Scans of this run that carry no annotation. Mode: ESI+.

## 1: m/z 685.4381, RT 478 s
mzs = np.array([104.9565, 172.9543, 186.9697, 254.9640, 268.9805, 519.2579, 520.2623, 647.3671, 685.4384])
intensities = np.array([85, 50, 88, 76, 88, 285, 105, 59, 10000])

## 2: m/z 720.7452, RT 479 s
mzs = np.array([104.9567, 176.0505, 186.9733, 228.9623, 235.9654, 254.9638, 268.9781, 397.2683, 409.2620, 467.3015, 474.3111, 496.3245, 525.3461, 554.3755, 685.4366, 686.4401, 703.4536, 709.7326, 709.9938, 710.2397, 718.8770, 720.7455])
intensities = np.array([283, 234, 612, 432, 271, 292, 560, 262, 502, 356, 253, 344, 240, 356, 10000, 505, 274, 970, 320, 240, 295, 3286])

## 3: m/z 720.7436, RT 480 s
mzs = np.array([176.0387, 186.9719, 240.9484, 254.9652, 268.9817, 380.2453, 409.2573, 438.2764, 493.3271, 496.8275, 525.3509, 532.0194, 641.4314, 685.4369, 686.4511, 709.4835, 709.7368, 709.9874, 717.2382, 717.4979, 719.0721, 720.7444])
intensities = np.array([358, 991, 376, 330, 737, 344, 403, 299, 309, 476, 504, 633, 351, 10000, 605, 800, 935, 497, 330, 494, 525, 5459])

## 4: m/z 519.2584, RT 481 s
mzs = np.array([64.9309, 104.9564, 123.0827, 132.9531, 148.8952, 172.9551, 184.8631, 186.9699, 196.9677, 268.9828, 286.9817, 371.1591, 519.2585])
intensities = np.array([194, 1265, 261, 175, 175, 287, 173, 369, 250, 361, 178, 191, 10000])

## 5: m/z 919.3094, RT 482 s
mzs = np.array([104.9568, 172.9514, 186.9723, 254.9642, 268.9843, 380.2383, 409.2558, 447.2863, 467.7989, 496.3303, 505.3310, 525.3474, 554.3593, 554.8695, 583.3877, 612.4081, 612.9070, 670.4595, 758.0076, 874.3538, 911.6411, 919.3076])
intensities = np.array([244, 244, 643, 999, 308, 396, 387, 262, 256, 429, 311, 740, 439, 399, 414, 280, 338, 265, 268, 371, 253, 10000])

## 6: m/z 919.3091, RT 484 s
mzs = np.array([115.0421, 172.9529, 186.9719, 244.1474, 254.9645, 380.2389, 409.2593, 409.7529, 438.2824, 467.2999, 496.3306, 496.8267, 525.3499, 554.3731, 612.4131, 641.9431, 670.4570, 685.4293, 815.5443, 845.0833, 882.0977, 919.3080])
intensities = np.array([293, 325, 556, 193, 626, 218, 199, 223, 575, 449, 328, 521, 438, 301, 287, 277, 196, 247, 215, 180, 185, 10000])

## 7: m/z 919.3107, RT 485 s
mzs = np.array([104.9552, 117.0569, 172.9546, 186.9712, 228.9592, 254.9662, 351.2135, 371.2298, 438.2888, 438.7816, 467.3024, 496.3369, 524.3333, 525.3418, 554.8717, 612.4417, 612.9129, 670.9498, 695.2216, 838.3177, 881.8648, 919.3081])
intensities = np.array([461, 458, 295, 432, 451, 588, 468, 328, 257, 328, 591, 331, 247, 328, 312, 266, 552, 263, 250, 286, 338, 10000])

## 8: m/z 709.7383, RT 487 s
mzs = np.array([104.9588, 186.9724, 268.9788, 389.2373, 435.2784, 438.2824, 447.2865, 467.3080, 495.2649, 496.3176, 525.8461, 551.3292, 552.3311, 554.3650, 607.3928, 663.4554, 679.4551, 694.9818, 695.2278, 695.4828, 695.7250, 709.7382])
intensities = np.array([169, 298, 218, 141, 168, 212, 155, 150, 332, 193, 166, 321, 162, 144, 412, 508, 161, 467, 814, 497, 367, 10000])

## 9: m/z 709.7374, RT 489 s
mzs = np.array([268.9828, 409.2577, 438.2823, 467.3044, 495.2683, 496.3236, 525.3425, 551.3263, 552.3320, 554.3701, 554.8722, 607.3947, 608.3939, 612.4109, 663.4567, 664.4600, 694.9745, 695.2241, 695.4791, 695.7258, 695.9788, 709.7383])
intensities = np.array([217, 208, 220, 260, 334, 263, 181, 693, 256, 192, 285, 542, 378, 182, 564, 303, 406, 880, 587, 341, 222, 10000])

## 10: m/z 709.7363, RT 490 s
mzs = np.array([228.9628, 380.2381, 467.3028, 473.9766, 495.2630, 525.8476, 551.3298, 552.3290, 554.3651, 607.3911, 608.3892, 612.4058, 641.9379, 663.4512, 664.4520, 694.9725, 695.2237, 695.4776, 695.7296, 695.9866, 707.4762, 709.7360])
intensities = np.array([205, 173, 172, 170, 354, 165, 405, 236, 192, 667, 162, 196, 202, 572, 216, 501, 729, 449, 299, 180, 168, 10000])

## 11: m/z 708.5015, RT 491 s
mzs = np.array([186.9708, 228.9632, 389.2378, 467.2985, 467.8064, 495.2660, 525.3447, 551.3280, 607.3939, 608.3913, 612.9190, 641.4324, 663.4579, 664.4586, 670.4509, 694.9761, 695.2286, 695.4749, 695.7275, 705.4350, 705.9760, 706.2361])
intensities = np.array([2556, 2910, 2358, 3135, 3008, 4351, 3123, 8022, 10000, 4167, 3545, 2345, 7119, 6792, 2373, 5269, 5283, 4238, 4590, 2401, 2642, 2358])

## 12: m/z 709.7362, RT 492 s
mzs = np.array([389.2431, 409.2616, 438.2836, 467.2982, 495.2595, 496.2655, 551.3256, 552.3293, 554.3698, 583.3933, 607.3874, 608.3953, 612.4120, 663.4557, 664.4583, 694.9758, 695.2280, 695.4763, 695.7226, 695.9774, 706.4818, 709.7359])
intensities = np.array([146, 189, 156, 245, 504, 168, 867, 370, 209, 189, 1240, 357, 190, 1505, 488, 622, 438, 281, 219, 211, 156, 10000])

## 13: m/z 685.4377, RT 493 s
mzs = np.array([685.4373])
intensities = np.array([10000])

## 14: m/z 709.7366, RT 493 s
mzs = np.array([439.1957, 495.2611, 496.2675, 496.3225, 525.3484, 551.3264, 552.3280, 554.3671, 583.3923, 607.3914, 608.3966, 609.4029, 612.4102, 663.4557, 664.4590, 665.4596, 694.9750, 695.2274, 695.4845, 695.7283, 706.2308, 709.7368])
intensities = np.array([233, 1541, 292, 222, 182, 2133, 825, 228, 236, 2861, 884, 398, 188, 2827, 1246, 209, 332, 644, 450, 325, 230, 10000])

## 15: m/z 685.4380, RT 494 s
mzs = np.array([685.4374])
intensities = np.array([10000])

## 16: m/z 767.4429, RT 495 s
mzs = np.array([101.0341, 102.0913, 104.9564, 685.4380, 686.4417, 687.4443, 688.4465, 703.4536, 709.4899, 709.7274, 720.9977, 723.9966, 724.2406, 724.4968, 724.7495, 724.9990, 746.7649])
intensities = np.array([123, 977, 106, 10000, 4561, 1158, 220, 124, 143, 184, 113, 279, 327, 193, 136, 155, 136])

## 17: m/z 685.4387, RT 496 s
mzs = np.array([685.4383])
intensities = np.array([10000])

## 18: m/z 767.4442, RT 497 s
mzs = np.array([102.0918, 685.4382, 686.4425, 687.4468, 688.4522, 703.4452, 709.7306, 709.9838, 720.7446, 721.0000, 723.9980, 724.2480, 724.4963, 724.7499, 725.0138])
intensities = np.array([982, 10000, 5220, 1166, 222, 130, 109, 100, 195, 180, 119, 224, 188, 151, 116])

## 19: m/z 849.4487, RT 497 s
mzs = np.array([104.9563, 186.9708, 685.4382, 686.4428, 687.4462, 688.4487, 703.4435])
intensities = np.array([414, 334, 10000, 4268, 1054, 187, 117])

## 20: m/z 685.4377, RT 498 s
mzs = np.array([685.4376])
intensities = np.array([10000])

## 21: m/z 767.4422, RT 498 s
mzs = np.array([102.0918, 104.9560, 685.4376, 686.4401, 687.4434, 688.4496, 703.4497, 724.0013, 724.2421, 724.4926, 724.7444])
intensities = np.array([743, 129, 10000, 4863, 1020, 216, 160, 109, 119, 115, 121])

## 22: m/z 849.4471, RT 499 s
mzs = np.array([104.9561, 186.9713, 685.4373, 686.4413, 687.4453, 688.4440, 703.4532])
intensities = np.array([361, 360, 10000, 4353, 1039, 190, 113])

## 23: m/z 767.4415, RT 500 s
mzs = np.array([102.0911, 104.9554, 685.4366, 686.4407, 687.4428, 688.4452, 703.4462, 709.7432, 723.9943, 724.2488, 724.4998, 724.7505])
intensities = np.array([809, 111, 10000, 4731, 1389, 152, 127, 101, 153, 267, 157, 116])

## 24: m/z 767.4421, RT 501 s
mzs = np.array([102.0917, 104.9575, 685.4370, 686.4410, 687.4439, 688.4452, 703.4480, 724.4988])
intensities = np.array([888, 155, 10000, 5083, 1162, 209, 108, 149])

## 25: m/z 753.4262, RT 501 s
mzs = np.array([88.0728, 685.4373, 686.4407, 687.4460, 688.4461, 703.4481, 709.4778, 709.7339, 709.9845, 710.4893, 749.7686])
intensities = np.array([475, 10000, 4143, 1283, 210, 115, 135, 237, 223, 113, 135])

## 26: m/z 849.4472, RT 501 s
mzs = np.array([104.9567, 186.9717, 685.4371, 686.4404, 687.4433, 688.4437, 703.4498])
intensities = np.array([397, 338, 10000, 4700, 1154, 201, 202])

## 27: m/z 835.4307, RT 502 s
mzs = np.array([173.0536, 175.0093, 176.0382, 176.9874, 685.4369, 686.4409, 687.4428, 688.4455, 703.4471])
intensities = np.array([147, 149, 173, 137, 10000, 4478, 1025, 175, 145])

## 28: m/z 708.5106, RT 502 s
mzs = np.array([409.2572, 435.2733, 438.2780, 454.9580, 467.3065, 495.2633, 496.2649, 496.3273, 551.3257, 552.3299, 553.3366, 554.3690, 583.3868, 583.8978, 607.3900, 608.3936, 609.4040, 612.9086, 663.4552, 664.4558, 665.4645, 695.4765])
intensities = np.array([634, 428, 733, 425, 431, 4070, 1431, 663, 6777, 2522, 504, 378, 393, 408, 10000, 3474, 1012, 510, 8149, 4756, 912, 671])

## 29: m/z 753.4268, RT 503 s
mzs = np.array([88.0730, 685.4376, 686.4413, 687.4431, 688.4474, 703.4477, 709.4785, 709.7346, 709.9913, 710.2466])
intensities = np.array([743, 10000, 4407, 1451, 199, 115, 159, 218, 177, 110])

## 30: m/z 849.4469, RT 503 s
mzs = np.array([104.9560, 186.9699, 685.4374, 686.4420, 687.4443, 688.4482, 703.4466])
intensities = np.array([424, 289, 10000, 4683, 1127, 173, 132])

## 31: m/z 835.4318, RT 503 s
mzs = np.array([172.9508, 173.0509, 175.0065, 176.0394, 176.9881, 685.4380, 686.4415, 687.4450, 688.4416])
intensities = np.array([118, 125, 188, 208, 134, 10000, 4512, 1107, 301])

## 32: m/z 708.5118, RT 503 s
mzs = np.array([380.2410, 409.2621, 439.1997, 467.3071, 495.2645, 496.2662, 497.2694, 551.3275, 552.3307, 553.3410, 554.3774, 607.3927, 608.3923, 609.4013, 612.4182, 612.9141, 663.4541, 664.4571, 665.4536, 695.4714, 699.9884, 708.5081])
intensities = np.array([406, 734, 547, 444, 3774, 1619, 585, 9619, 3210, 517, 685, 10000, 4172, 971, 520, 506, 8862, 5752, 1068, 737, 410, 517])

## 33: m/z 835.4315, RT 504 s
mzs = np.array([104.9554, 170.1299, 173.0517, 175.0081, 176.0409, 176.9883, 685.4383, 686.4420, 687.4470, 688.4447, 703.4462])
intensities = np.array([108, 117, 230, 201, 182, 103, 10000, 4773, 1316, 190, 174])

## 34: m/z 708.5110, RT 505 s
mzs = np.array([380.2378, 409.2593, 409.7610, 415.9292, 435.2812, 439.1960, 467.3014, 495.2611, 496.2643, 496.3199, 497.2664, 551.3269, 552.3314, 553.3354, 607.3917, 608.3942, 609.3950, 612.4089, 663.4564, 664.4584, 665.4641, 679.4617])
intensities = np.array([881, 751, 603, 744, 659, 607, 807, 4697, 1791, 592, 551, 8267, 3328, 666, 10000, 4355, 1377, 526, 7905, 5176, 1266, 551])

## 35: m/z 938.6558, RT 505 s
mzs = np.array([186.0976, 409.2629, 438.7873, 468.3073, 496.8271, 525.3466, 525.8511, 583.3878, 612.4230, 612.9132, 613.4039, 670.9594, 685.4364, 686.4441, 687.4432, 699.4849, 737.5128, 896.3481, 918.9891, 919.3052, 919.9802, 938.6556])
intensities = np.array([498, 619, 359, 272, 353, 439, 254, 350, 272, 439, 251, 455, 3250, 1433, 458, 291, 387, 353, 396, 501, 337, 10000])

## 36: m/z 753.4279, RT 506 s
mzs = np.array([88.0737, 685.4382, 686.4421, 687.4440, 688.4443, 703.4512, 704.4507, 709.7384, 710.2337, 749.7651])
intensities = np.array([598, 10000, 5073, 1199, 198, 222, 106, 275, 100, 126])

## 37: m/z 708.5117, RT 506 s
mzs = np.array([380.2383, 409.2584, 438.2833, 438.7832, 467.3029, 473.9774, 495.2628, 496.2653, 525.3410, 551.3270, 552.3298, 553.3312, 583.3980, 607.3940, 608.3925, 609.3972, 612.4260, 641.9391, 663.4550, 664.4608, 665.4650, 706.5421])
intensities = np.array([719, 545, 665, 682, 518, 511, 5107, 1421, 464, 7837, 2856, 392, 740, 10000, 4192, 590, 484, 440, 9058, 5024, 1367, 412])

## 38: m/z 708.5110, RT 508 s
mzs = np.array([409.2619, 438.2861, 467.3038, 495.2621, 496.2643, 496.3214, 525.3524, 525.8529, 551.3262, 552.3310, 553.3341, 554.3688, 583.3887, 607.3914, 608.3928, 609.3982, 663.4561, 664.4609, 665.4630, 670.9575, 695.2180, 708.5084])
intensities = np.array([816, 909, 712, 4673, 1718, 1102, 1057, 809, 6782, 3428, 601, 798, 641, 9458, 4285, 1321, 10000, 5117, 1399, 664, 653, 671])

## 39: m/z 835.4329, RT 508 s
mzs = np.array([104.9550, 173.0524, 175.0091, 176.0394, 685.4382, 686.4406, 687.4446, 688.4477, 703.4538, 704.4600, 793.7877, 815.8024])
intensities = np.array([127, 340, 159, 144, 10000, 4678, 1208, 195, 170, 111, 124, 124])

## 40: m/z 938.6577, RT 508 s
mzs = np.array([278.1770, 313.1878, 409.2603, 438.2790, 467.3009, 496.3210, 525.3488, 554.3751, 583.3930, 583.8919, 641.4308, 641.9403, 670.4590, 670.9503, 679.4675, 685.4401, 686.4396, 815.5649, 918.9755, 919.3044, 919.6428, 938.6555])
intensities = np.array([379, 296, 250, 352, 334, 255, 385, 531, 420, 354, 243, 250, 321, 296, 238, 1505, 569, 266, 324, 640, 374, 10000])

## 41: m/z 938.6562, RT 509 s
mzs = np.array([371.2299, 409.2596, 467.2983, 467.8113, 496.3274, 496.8275, 525.3409, 554.3641, 583.3863, 612.4163, 612.9155, 641.4359, 670.4562, 685.4350, 686.4454, 699.4771, 786.5511, 918.9674, 919.3065, 919.6476, 919.9860, 938.6561])
intensities = np.array([334, 273, 478, 295, 620, 488, 341, 329, 744, 276, 271, 363, 285, 934, 512, 373, 285, 505, 503, 498, 371, 10000])

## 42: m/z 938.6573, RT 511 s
mzs = np.array([117.0561, 175.1074, 313.1828, 409.2590, 409.7545, 438.2802, 467.3003, 467.8109, 496.3216, 525.3454, 554.3698, 583.3934, 612.4108, 641.9445, 670.4544, 685.4348, 686.4442, 699.4734, 699.9711, 729.0051, 757.5247, 938.6564])
intensities = np.array([255, 304, 235, 537, 253, 354, 257, 339, 341, 387, 286, 315, 262, 273, 231, 555, 240, 260, 295, 255, 264, 10000])

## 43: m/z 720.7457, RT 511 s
mzs = np.array([104.9559, 409.2601, 409.7558, 447.2877, 467.3034, 473.9750, 496.8317, 525.3530, 554.3740, 663.4584, 685.4382, 686.4457, 709.7337, 709.9892, 720.7455])
intensities = np.array([122, 152, 135, 136, 171, 126, 116, 128, 134, 162, 10000, 426, 263, 224, 1178])

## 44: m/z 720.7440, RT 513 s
mzs = np.array([396.9176, 409.2653, 435.2799, 438.2852, 467.3021, 474.3061, 493.3172, 496.3259, 525.3456, 554.3716, 559.5132, 583.3933, 612.4128, 641.4324, 670.4522, 685.4361, 686.4368, 703.4523, 709.4848, 709.7348, 709.9918, 720.7404])
intensities = np.array([136, 172, 130, 181, 222, 162, 169, 154, 223, 203, 165, 176, 157, 138, 147, 10000, 363, 162, 378, 275, 115, 2063])

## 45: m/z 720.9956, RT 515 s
mzs = np.array([104.9565, 409.2563, 415.9331, 438.2842, 467.3009, 525.3624, 551.3601, 554.3727, 554.8752, 559.5118, 612.4103, 612.9223, 641.4341, 685.4362, 686.4432, 709.4853, 709.7397, 709.9894, 720.9956])
intensities = np.array([113, 107, 111, 115, 122, 103, 114, 175, 116, 152, 169, 111, 118, 10000, 511, 313, 283, 185, 1685])

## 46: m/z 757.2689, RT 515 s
mzs = np.array([186.9708, 351.2179, 473.9671, 685.4392, 686.4403, 687.4420, 688.4487, 709.4850, 709.7413, 709.9858, 710.2360, 710.4914, 710.7420, 720.7375, 721.0002, 724.2473, 724.5068, 735.0127, 735.5135, 738.5116, 738.7538, 757.2654])
intensities = np.array([786, 714, 886, 4365, 10000, 2593, 757, 1700, 3413, 1836, 1801, 1307, 1179, 1693, 1171, 2172, 1614, 829, 993, 836, 1022, 6685])

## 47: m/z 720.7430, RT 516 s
mzs = np.array([157.0787, 380.2360, 435.2782, 467.8082, 496.3259, 496.8244, 525.3430, 554.3613, 559.5140, 560.5172, 583.3943, 612.4042, 641.4358, 641.9404, 685.4382, 686.4400, 699.4752, 699.9725, 709.4845, 709.7411, 716.9878, 720.7418])
intensities = np.array([136, 307, 199, 202, 145, 167, 307, 202, 406, 303, 233, 324, 168, 139, 10000, 640, 156, 192, 348, 356, 148, 3105])

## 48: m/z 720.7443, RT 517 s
mzs = np.array([273.1688, 351.2165, 409.2576, 409.7624, 416.2604, 438.2798, 496.3251, 525.3516, 559.5150, 560.5233, 577.4788, 583.3882, 583.8961, 612.9127, 685.4366, 686.4369, 699.4664, 703.4430, 709.4832, 709.7338, 709.9897, 720.7455])
intensities = np.array([176, 181, 192, 168, 195, 267, 266, 212, 1064, 195, 231, 312, 176, 184, 10000, 379, 183, 211, 417, 317, 349, 2408])

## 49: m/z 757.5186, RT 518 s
mzs = np.array([176.0397, 186.9706, 577.4730, 612.4183, 685.4359, 686.4387, 687.4393, 709.4811, 709.7352, 709.9845, 710.2318, 710.4986, 720.7428, 723.9957, 724.2460, 724.4951, 735.2533, 735.5012, 738.7502, 739.0089, 739.2594, 757.5153])
intensities = np.array([959, 1065, 943, 1154, 2236, 10000, 2479, 2505, 3992, 2642, 1610, 1862, 1342, 1049, 2512, 3098, 1569, 1326, 2114, 1041, 1138, 9595])

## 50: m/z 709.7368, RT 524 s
mzs = np.array([351.2115, 409.2537, 438.2801, 438.7821, 447.2869, 495.2610, 496.3304, 525.3456, 551.3281, 552.3256, 554.3698, 554.8714, 559.5136, 583.8941, 607.3873, 608.3967, 612.4102, 641.4335, 663.4593, 670.4590, 699.4764, 709.7363])
intensities = np.array([146, 187, 223, 160, 161, 309, 177, 269, 410, 228, 277, 205, 176, 152, 465, 207, 191, 238, 457, 157, 153, 10000])

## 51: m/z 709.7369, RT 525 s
mzs = np.array([117.0586, 380.2345, 409.2630, 415.9309, 438.2808, 467.3073, 495.2675, 496.3290, 525.3483, 551.3219, 554.3654, 559.5136, 583.3925, 607.3926, 608.3908, 612.4130, 612.9120, 641.4357, 663.4532, 664.4570, 670.9618, 709.7363])
intensities = np.array([143, 155, 141, 143, 161, 152, 191, 247, 184, 454, 178, 230, 150, 486, 162, 173, 110, 149, 429, 178, 135, 10000])

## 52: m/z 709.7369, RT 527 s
mzs = np.array([215.1224, 380.2436, 409.2599, 415.9312, 438.2773, 438.7800, 467.8068, 474.3087, 495.2647, 525.3527, 551.3267, 552.3349, 554.3716, 559.5138, 560.5118, 607.3897, 608.3998, 663.4552, 664.4587, 699.9832, 706.4821, 709.7358])
intensities = np.array([133, 164, 161, 144, 156, 137, 118, 145, 222, 161, 474, 124, 135, 300, 133, 501, 215, 459, 191, 146, 132, 10000])

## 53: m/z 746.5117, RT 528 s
mzs = np.array([88.0730, 104.9557, 186.9722, 237.0902, 254.9649, 438.2836, 685.4480, 703.4206, 704.4371, 709.4834, 709.7338, 709.9836, 710.2390, 710.4871, 723.7474, 723.9980, 724.2430, 724.4983, 724.7448, 725.0021, 743.0012, 746.5134])
intensities = np.array([1889, 744, 854, 761, 974, 795, 1231, 2436, 983, 2692, 7616, 5288, 4076, 3102, 898, 4462, 6530, 5949, 4657, 1701, 1436, 10000])

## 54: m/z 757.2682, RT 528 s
mzs = np.array([268.9839, 571.0527, 685.4352, 686.4404, 687.4483, 709.4865, 709.7325, 709.9893, 710.2476, 710.4907, 720.4936, 723.9943, 724.2457, 724.5015, 735.2518, 738.5085, 738.7559, 739.0127, 739.2623, 754.1085, 755.5239, 757.2644])
intensities = np.array([1301, 1126, 3194, 10000, 1966, 2927, 4655, 6176, 4033, 1579, 1053, 1376, 2797, 1108, 2280, 1893, 3444, 1321, 1985, 1366, 1274, 7627])

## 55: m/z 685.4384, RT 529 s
mzs = np.array([685.4379])
intensities = np.array([10000])

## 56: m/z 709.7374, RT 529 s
mzs = np.array([117.0584, 409.2551, 438.2806, 447.2879, 467.3015, 496.8330, 551.3217, 554.3705, 559.5172, 583.3934, 607.3898, 608.3864, 612.4135, 612.9124, 641.9359, 663.4565, 664.4605, 665.4573, 670.4585, 679.4609, 699.4726, 709.7363])
intensities = np.array([124, 216, 171, 193, 207, 135, 346, 121, 133, 219, 526, 157, 205, 115, 120, 340, 127, 130, 156, 150, 123, 10000])

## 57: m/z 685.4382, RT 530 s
mzs = np.array([685.4379])
intensities = np.array([10000])

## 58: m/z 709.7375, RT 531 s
mzs = np.array([380.2365, 409.2569, 415.9353, 438.2822, 438.7830, 467.3031, 473.9806, 495.2665, 496.3269, 497.3300, 525.3513, 551.3284, 554.3704, 554.8698, 583.3887, 607.3953, 608.3921, 612.4165, 612.9149, 663.4584, 679.4708, 709.7366])
intensities = np.array([252, 276, 139, 171, 168, 174, 133, 264, 150, 127, 126, 404, 166, 123, 206, 472, 177, 203, 176, 418, 123, 10000])

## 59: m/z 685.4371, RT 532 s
mzs = np.array([685.4363])
intensities = np.array([10000])

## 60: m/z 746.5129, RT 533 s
mzs = np.array([88.0731, 352.2169, 380.2330, 519.2651, 663.5538, 685.4570, 686.4348, 703.4309, 709.4854, 709.7336, 709.9907, 710.2363, 723.4937, 723.7447, 723.9957, 724.2482, 724.4994, 724.7479, 725.0034, 725.2488, 743.2585, 746.5120])
intensities = np.array([1376, 772, 807, 692, 675, 1083, 888, 1047, 3611, 6320, 5634, 3433, 914, 923, 5502, 6648, 5930, 4437, 1606, 852, 790, 10000])

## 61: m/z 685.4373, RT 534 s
mzs = np.array([685.4370])
intensities = np.array([10000])

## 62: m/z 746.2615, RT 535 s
mzs = np.array([176.0407, 186.9724, 196.9707, 235.9655, 466.2978, 467.3030, 685.4277, 709.4802, 709.7370, 709.9890, 710.2403, 710.4910, 710.7408, 723.9930, 724.2461, 724.4974, 724.7433, 725.0044, 734.9996, 742.6895, 744.4832, 746.2581])
intensities = np.array([1125, 667, 695, 612, 771, 813, 959, 2556, 5415, 3503, 2224, 987, 764, 4080, 4719, 4004, 2954, 695, 945, 584, 702, 10000])

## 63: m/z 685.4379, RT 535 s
mzs = np.array([519.2582, 685.4376])
intensities = np.array([85, 10000])

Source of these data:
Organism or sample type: Paenibacillus
Mass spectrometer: impact HD
Preparation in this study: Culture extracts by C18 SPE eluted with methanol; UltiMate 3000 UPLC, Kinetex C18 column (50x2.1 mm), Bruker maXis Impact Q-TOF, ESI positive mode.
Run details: material: bacterial culture extract; treatment: coffee extract; time: 96 h; medium: Nutrient Broth
Dataset: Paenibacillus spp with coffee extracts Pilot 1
